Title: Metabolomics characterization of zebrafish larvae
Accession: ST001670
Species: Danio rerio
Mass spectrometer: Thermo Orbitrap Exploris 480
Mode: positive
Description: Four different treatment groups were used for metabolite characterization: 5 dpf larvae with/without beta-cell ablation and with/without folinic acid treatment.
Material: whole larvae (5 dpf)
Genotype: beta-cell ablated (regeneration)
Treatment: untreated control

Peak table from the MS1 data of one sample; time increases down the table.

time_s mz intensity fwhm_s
374 704.274 1.5e5 3
374 169.061 1.2e5 3
374 292.049 1.2e5 4
374 146.081 1.0e5 3
374 176.092 9.6e4 5
374 372.135 9.4e4 5
374 233.113 7.4e4 4
374 346.088 7.2e4 3
374 379.159 4.9e5 5
374 159.058 4.4e5 4
374 399.338 4.1e5 3
374 457.145 2.2e5 5
374 255.134 1.8e5 6
374 165.076 1.7e5 3
374 489.231 1.3e5 6
374 374.204 1.2e5 3
374 203.103 1.1e5 6
374 302.117 1.0e5 3
374 617.322 9.1e4 6
374 310.083 8.5e4 4
374 72.026 7.1e4 3
374 340.150 6.6e4 3
374 365.192 6.6e4 4
375 302.208 6.4e5 4
375 342.239 4.8e5 5
375 192.069 3.6e5 5
375 196.064 3.0e5 3
375 267.134 2.5e5 3
375 281.161 2.4e5 4
375 219.098 1.7e5 4
375 416.250 1.6e5 4
375 239.100 1.5e5 3
375 312.156 1.5e5 5
375 316.223 1.5e5 5
375 399.260 1.5e5 5
375 508.276 1.4e5 4
375 284.331 1.4e5 4
375 275.171 1.3e5 3
375 212.067 1.1e5 5
375 301.096 1.1e5 5
375 158.067 9.6e4 5
375 209.201 8.4e4 4
375 459.129 8.3e4 3
375 402.358 8.0e4 4
375 336.068 6.8e4 3
376 377.146 6.1e5 14
376 319.246 3.0e5 5
376 362.287 2.9e5 5
376 299.105 2.7e5 3
376 304.226 2.7e5 6
376 275.142 2.1e5 4
376 227.102 2.0e5 4
376 168.072 1.9e5 4
376 205.071 1.8e5 14
376 200.092 1.8e5 5
376 261.154 1.6e5 3
376 373.245 1.4e5 3
376 330.337 1.3e5 8
376 443.287 1.3e5 4
376 304.300 1.3e5 7
376 345.138 1.2e5 4
376 350.260 1.0e5 4
376 241.080 9.2e4 5
376 162.046 9.2e4 5
376 329.128 9.0e4 5
376 318.242 8.4e4 3
376 361.283 8.4e4 5
376 542.355 8.4e4 4
376 171.071 7.8e4 4
376 182.067 7.7e4 16
376 203.086 7.6e4 5
376 162.058 7.0e4 5
376 644.401 6.9e4 7
376 201.087 6.9e4 3
376 224.082 6.4e5 4
376 246.029 6.3e5 5
376 223.108 5.4e5 3
376 253.118 4.0e5 9
376 351.337 3.6e5 3
376 476.251 2.9e5 3
376 252.123 2.6e5 10
376 332.218 2.5e5 5
376 252.073 2.3e5 4
376 226.097 1.9e5 5
376 236.139 1.9e5 3
376 397.129 1.6e5 5
376 267.153 1.2e5 4
376 275.160 1.2e5 5
376 398.191 1.1e5 14
376 431.105 9.6e4 4
376 452.351 9.6e4 5
376 338.171 9.1e4 4
376 261.145 8.4e4 5
376 455.240 8.1e4 3
376 182.081 8.1e4 21
376 219.076 8.0e4 12
376 226.119 7.8e4 4
376 225.090 7.7e4 3
376 234.062 7.3e4 4
376 364.142 6.9e4 31
376 297.081 6.8e4 36
377 387.260 5.0e5 5
377 274.274 3.6e5 6
377 288.192 2.4e5 6
377 183.186 2.4e5 3
377 263.139 2.1e5 5
377 459.282 1.4e5 5
377 286.311 1.1e5 5
377 233.096 7.7e4 4
377 195.123 7.6e4 59
377 409.243 6.9e4 3
377 257.034 6.8e4 4
378 353.353 6.4e5 4
378 229.182 4.3e5 4
378 294.145 3.4e5 4
378 272.186 3.2e5 4
378 318.202 2.2e5 4
378 155.054 1.5e5 6
378 221.096 1.3e5 5
378 439.292 8.5e4 5
378 304.187 7.8e4 7
378 335.241 6.9e4 5
378 425.229 6.6e4 11
378 228.179 6.5e4 3
378 341.353 7.1e4 3
379 188.128 2.9e5 14
379 328.223 2.7e5 7
379 213.116 2.7e5 3
379 292.129 1.5e5 5
379 199.144 1.0e5 4
379 260.222 8.9e4 23
379 347.268 8.6e4 14
379 202.038 8.0e4 3
379 306.191 7.5e4 5
379 314.119 6.6e4 16
380 112.051 3.7e5 13
380 274.101 2.1e5 3
380 355.369 2.0e5 4
380 296.158 1.5e5 3
380 208.064 1.2e5 5
380 251.106 1.2e5 4
380 306.049 1.1e5 14
380 246.243 9.8e4 8
380 323.181 8.8e4 3
380 230.059 7.5e4 5
380 231.116 6.6e4 3
380 412.209 6.4e4 10
380 314.207 1.8e5 5
380 411.131 7.5e4 6
380 210.134 7.1e4 14
381 363.166 4.3e5 4
381 174.185 3.9e5 3
381 389.149 2.8e5 5
381 546.488 2.2e5 9
381 403.198 2.1e5 5
381 280.129 1.7e5 5
381 315.128 1.5e5 4
381 245.177 1.3e5 10
381 305.113 1.0e5 5
381 290.171 9.9e4 14
381 426.277 6.5e4 4
382 247.094 6.4e5 16
382 219.134 1.0e5 5
382 270.120 9.2e4 8
382 305.203 8.9e4 3
382 304.212 8.6e4 5
382 271.090 8.1e4 5
382 198.087 6.4e4 22
382 385.245 6.4e4 5
382 276.070 3.1e5 8
382 245.092 2.5e5 4
382 156.636 2.0e5 5
382 337.143 1.8e5 22
382 283.129 1.4e5 4
382 186.039 1.2e5 13
382 312.265 9.8e4 4
382 284.100 6.8e4 5
382 329.078 6.5e4 5
383 258.124 4.3e5 4
383 229.111 3.5e5 3
383 202.021 1.7e5 8
383 167.011 1.5e5 12
383 274.238 1.3e5 18
383 227.070 1.0e5 8
383 410.129 9.4e4 14
383 429.100 9.1e4 10
384 429.271 1.9e5 8
384 299.105 1.7e5 6
384 162.046 1.6e5 6
384 345.192 1.6e5 3
384 307.096 1.1e5 7
384 186.058 1.1e5 30
384 285.156 1.0e5 9
384 321.086 1.0e5 5
384 359.229 9.5e4 9
384 288.253 8.6e4 13
384 288.142 1.1e5 5
384 306.153 9.7e4 7
385 82.053 2.9e5 32
385 156.152 2.4e5 3
385 237.123 2.1e5 5
385 328.134 2.1e5 6
385 345.278 1.2e5 3
386 214.163 2.7e5 5
386 227.064 1.9e5 5
386 252.109 1.4e5 25
386 205.082 8.1e4 4
386 675.372 6.5e4 7
387 302.196 1.3e5 7
387 304.082 6.9e4 5
387 264.090 6.8e4 5
387 136.062 3.3e5 33
387 274.055 2.1e5 5
387 234.062 1.7e5 7
387 209.104 9.5e4 11
387 404.145 8.7e4 5
387 153.139 8.4e4 4
387 400.118 6.9e4 10
388 300.075 2.6e5 7
388 305.092 2.6e5 7
388 307.044 2.3e5 6
388 312.061 2.0e5 7
388 206.067 1.3e5 5
388 159.146 1.0e5 3
388 172.060 8.8e4 7
388 130.050 8.6e4 5
389 200.049 6.4e5 10
389 220.087 5.3e5 7
389 302.150 4.5e5 15
389 198.105 4.4e5 7
389 227.043 1.1e5 8
389 321.066 7.7e4 5
389 219.083 7.4e4 8
389 197.101 6.8e4 6
389 244.108 5.3e5 3
389 187.108 1.5e5 4
389 129.066 1.0e5 28
389 234.145 9.4e4 5
389 178.123 8.9e4 21
389 316.049 8.7e4 5
389 273.102 8.0e4 7
389 125.071 7.0e4 19
390 348.104 5.0e5 5
390 278.093 3.8e5 7
390 149.628 1.7e5 5
390 145.047 1.0e5 9
390 268.089 7.7e4 5
391 283.110 2.7e5 8
391 442.120 1.4e5 5
391 142.035 1.1e5 52
391 298.249 1.1e5 6
391 447.136 1.1e5 5
391 420.137 1.0e5 5
391 152.047 9.9e4 7
391 425.154 8.8e4 5
391 314.161 3.6e5 4
391 300.116 1.2e5 7
391 192.159 7.8e4 5
391 255.097 6.5e4 13
392 244.129 1.5e5 8
392 102.128 7.8e4 5
393 153.054 5.2e5 7
393 186.112 3.3e5 7
393 210.110 2.3e5 7
393 265.075 1.5e5 8
393 153.041 1.2e5 6
393 89.107 9.5e4 33
393 761.456 9.0e4 7
393 184.041 8.9e4 7
393 262.130 7.4e4 9
393 177.123 7.4e4 4
393 135.030 6.8e4 6
393 162.059 5.7e5 7
393 168.052 4.3e5 7
393 197.115 2.6e5 7
393 219.134 2.0e5 8
393 273.121 1.9e5 8
393 760.223 1.6e5 5
393 163.109 1.5e5 8
393 210.062 9.9e4 7
393 759.220 9.2e4 5
393 279.180 9.0e4 8
393 175.036 9.0e4 8
393 637.189 8.9e4 4
393 268.129 8.3e4 10
393 341.062 7.1e4 8
393 506.207 7.0e4 6
393 295.103 6.9e4 7
393 161.055 6.8e4 8
394 387.112 2.9e5 7
394 74.096 2.6e5 101
394 72.081 1.5e5 37
394 196.021 1.2e5 7
394 655.182 1.1e5 4
394 283.129 6.6e4 7
395 194.118 2.4e5 35
395 244.154 2.7e5 7
395 357.177 2.1e5 5
396 526.153 9.9e4 5
396 192.138 6.9e4 5
397 356.147 4.3e5 4
397 345.102 2.9e5 6
397 235.108 1.5e5 7
397 306.049 1.0e5 5
397 218.081 7.8e4 7
397 275.124 6.5e4 6
397 282.156 5.6e5 6
397 411.125 3.2e5 4
397 154.138 2.9e5 8
397 289.176 2.1e5 6
397 526.176 2.1e5 3
397 170.129 8.1e4 26
397 262.201 7.6e4 25
398 402.130 4.6e5 5
398 213.187 2.7e5 5
398 359.125 1.7e5 13
398 314.208 1.4e5 8
398 89.620 1.1e5 7
398 343.086 8.6e4 7
398 205.087 8.5e4 5
398 99.092 8.3e4 44
399 158.084 4.7e5 6
399 202.034 3.6e5 8
399 156.040 2.3e5 5
399 219.076 2.0e5 7
399 218.128 1.5e5 5
399 296.149 1.5e5 7
399 175.086 9.4e4 5
399 249.061 8.8e4 5
399 160.076 8.8e4 7
399 237.087 8.8e4 6
399 160.037 2.1e5 5
399 176.011 8.2e4 5
400 442.184 6.9e5 5
400 228.080 5.2e5 6
400 497.162 5.1e5 5
400 157.076 4.7e5 6
400 220.083 3.5e5 7
400 146.060 2.8e5 7
400 239.090 2.6e5 7
400 221.092 2.0e5 6
400 198.062 1.5e5 7
400 282.057 1.5e5 8
400 206.094 1.4e5 7
400 346.055 1.3e5 7
400 170.060 1.2e5 7
400 130.065 1.0e5 7
400 144.081 9.8e4 6
400 200.105 8.8e4 5
400 261.073 7.4e4 9
400 194.067 6.7e4 10
400 224.103 6.7e4 5
401 475.180 1.8e5 6
401 111.092 7.9e4 18
401 228.098 7.2e4 11
402 307.144 1.7e5 5
402 227.079 7.1e4 5
402 388.135 6.5e4 6
402 716.206 1.4e5 7
402 403.173 9.1e4 5
402 262.119 7.2e4 5
403 176.113 4.2e5 8
403 149.060 2.4e5 8
403 167.083 1.5e5 7
403 131.049 1.1e5 8
403 239.113 8.8e4 6
403 190.086 7.5e4 7
403 715.204 6.3e4 5
404 430.162 1.1e5 13
404 301.096 8.7e4 7
404 369.112 6.6e4 5
404 519.220 2.9e5 6
404 103.054 1.2e5 8
404 505.301 6.5e4 5
405 196.047 7.3e4 7
406 278.096 4.5e5 4
406 504.171 2.0e5 5
406 274.055 1.8e5 5
406 379.149 1.1e5 6
406 541.202 8.3e4 5
406 87.100 6.0e5 7
406 136.087 5.8e5 4
406 256.090 5.4e5 10
406 112.051 4.6e5 6
406 204.044 3.1e5 5
406 119.055 2.6e5 5
406 282.049 2.4e5 3
406 259.086 2.2e5 6
406 255.111 1.8e5 5
406 294.070 1.7e5 3
406 175.119 1.7e5 15
406 210.050 1.5e5 5
406 230.158 1.4e5 16
406 335.128 1.4e5 5
406 487.179 1.3e5 3
406 224.092 1.2e5 7
406 499.200 1.2e5 4
406 89.619 1.2e5 3
406 176.139 9.7e4 5
406 176.066 9.6e4 5
